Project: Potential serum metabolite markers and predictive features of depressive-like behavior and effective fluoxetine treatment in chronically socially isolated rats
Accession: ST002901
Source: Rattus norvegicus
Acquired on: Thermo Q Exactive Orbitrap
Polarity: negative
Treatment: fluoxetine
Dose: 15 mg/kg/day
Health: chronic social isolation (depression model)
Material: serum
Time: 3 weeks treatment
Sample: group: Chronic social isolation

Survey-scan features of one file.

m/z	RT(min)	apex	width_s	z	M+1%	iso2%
499.0607	7.65	2.4e4	13	-	-	-
168.8424	7.65	2.2e4	13	-	-	-
100.0049	7.65	2.2e4	80	-	-	-
256.9492	7.65	2.1e4	16	-	-	-
182.8256	7.70	5.8e5	13	-	-	-
126.9235	7.70	4.4e5	13	-	-	-
180.8278	7.70	2.8e5	13	-	-	-
184.8236	7.70	2.5e5	13	-	-	-
539.1595	7.70	2.0e5	16	-	-	-
537.1619	7.70	1.8e5	16	-	-	-
78.9219	7.70	1.6e5	13	-	-	-
80.9193	7.70	1.6e5	13	-	-	-
286.9770	7.70	1.4e5	20	-	-	-
513.1618	7.70	1.4e5	13	-	-	-
304.6801	7.70	1.3e5	16	-	-	-
302.6821	7.70	1.3e5	16	-	-	-
390.0225	7.70	1.3e5	16	-	-	-
515.1597	7.70	1.3e5	13	-	-	-
290.6951	7.70	1.2e5	16	-	-	-
184.9462	7.70	9.8e4	20	-	-	-
347.0167	7.70	8.4e4	16	-	-	-
89.0337	7.70	8.0e4	43	-	-	-
434.0453	7.70	7.8e4	13	-	-	-
230.9699	7.70	6.3e4	20	-	-	-
301.6829	7.70	6.0e4	16	-	-	-
80.8973	7.70	5.8e4	13	-	-	-
78.9001	7.70	5.6e4	13	-	-	-
148.9052	7.70	5.0e4	13	-	-	-
78.9262	7.70	4.2e4	13	-	-	-
236.0567	7.70	3.8e4	20	-	-	-
319.7808	7.70	3.8e4	13	-	-	-
301.7700	7.70	3.8e4	16	-	-	-
226.8477	7.70	3.7e4	13	-	-	-
260.7678	7.70	3.6e4	13	-	-	-
74.1731	7.70	2.6e4	13	-	-	-
94.0053	7.70	2.0e4	188	-	-	-
389.6684	7.76	5.8e5	10	-	-	-
375.7706	7.76	5.7e5	10	-	-	-
391.6664	7.76	5.2e5	10	-	-	-
124.9255	7.76	4.6e5	13	-	-	-
220.7672	7.76	4.0e5	23	-	-	-
278.8179	7.76	3.9e5	10	-	-	-
393.6642	7.76	2.4e5	10	-	-	-
75.0089	7.76	2.3e5	92	-	-	-
387.6706	7.76	1.9e5	10	-	-	-
272.9978	7.76	1.4e5	10	-	-	-
226.7614	7.76	1.4e5	23	-	-	-
178.8449	7.76	9.7e4	20	-	-	-
186.9441	7.76	7.7e4	16	-	-	-
303.6809	7.76	5.7e4	13	-	-	-
354.1191	7.76	4.9e4	13	-	-	-
372.0667	7.76	4.9e4	13	-	-	-
305.6793	7.76	4.9e4	13	-	-	-
215.0026	7.76	3.7e4	20	-	-	-
146.9074	7.76	3.3e4	16	-	-	-
206.0676	7.76	2.8e4	20	-	-	-
204.0517	7.76	2.5e4	30	-	-	-
287.7051	7.81	4.7e5	10	-	-	-
369.0826	7.81	2.4e5	13	-	-	-
89.0473	7.81	1.4e5	26	-	-	-
447.0595	7.81	1.0e5	10	-	-	-
89.0158	7.81	7.4e4	39	-	-	-
409.2359	7.81	6.9e4	23	-	-	-
434.0219	7.81	5.2e4	13	-	-	-
231.0624	7.81	5.1e4	17	-	-	-
203.8204	7.81	4.2e4	26	-	-	-
207.0515	7.87	6.1e5	46	1	9	-
129.0570	7.87	4.1e5	59	-	-	-
287.0077	7.87	3.3e5	13	-	-	-
170.9977	7.87	3.0e5	10	-	-	-
308.0773	7.87	2.5e5	13	-	-	-
365.1350	7.87	1.5e5	13	-	-	-
207.9946	7.87	1.3e5	17	-	-	-
241.0932	7.87	9.8e4	23	-	-	-
341.0877	7.87	8.6e4	10	-	-	-
173.0099	7.87	3.0e4	17	-	-	-
145.0153	7.92	4.6e5	23	-	-	-
178.8160	7.92	2.7e5	17	-	-	-
262.1294	7.92	2.2e5	13	-	-	-
176.8181	7.92	1.7e5	20	-	-	-
144.1041	7.92	1.6e5	13	-	-	-
188.0935	7.92	1.4e5	10	-	-	-
73.0296	7.92	1.3e5	17	-	-	-
193.0359	7.92	6.1e4	10	-	-	-
194.9974	7.92	3.4e4	20	-	-	-
203.0375	7.92	2.7e4	23	-	-	-
469.7807	7.92	2.0e4	56	-	-	-
69.0094	7.92	1.2e4	20	-	-	-
524.2777	7.98	4.4e5	10	1	29	-
526.2939	7.98	2.6e5	10	-	-	-
152.0033	7.98	2.5e5	17	-	-	-
255.0802	7.98	1.9e5	10	-	-	-
504.3096	7.98	1.7e5	13	-	-	-
106.9821	7.98	1.3e5	13	-	-	-
494.3249	7.98	1.2e5	13	-	-	-
528.3097	7.98	1.2e5	10	-	-	-
125.9921	7.98	6.2e4	13	-	-	-
333.0496	7.98	4.6e4	13	-	-	-
305.0545	7.98	4.0e4	13	-	-	-
192.9295	7.98	3.1e4	79	-	-	-
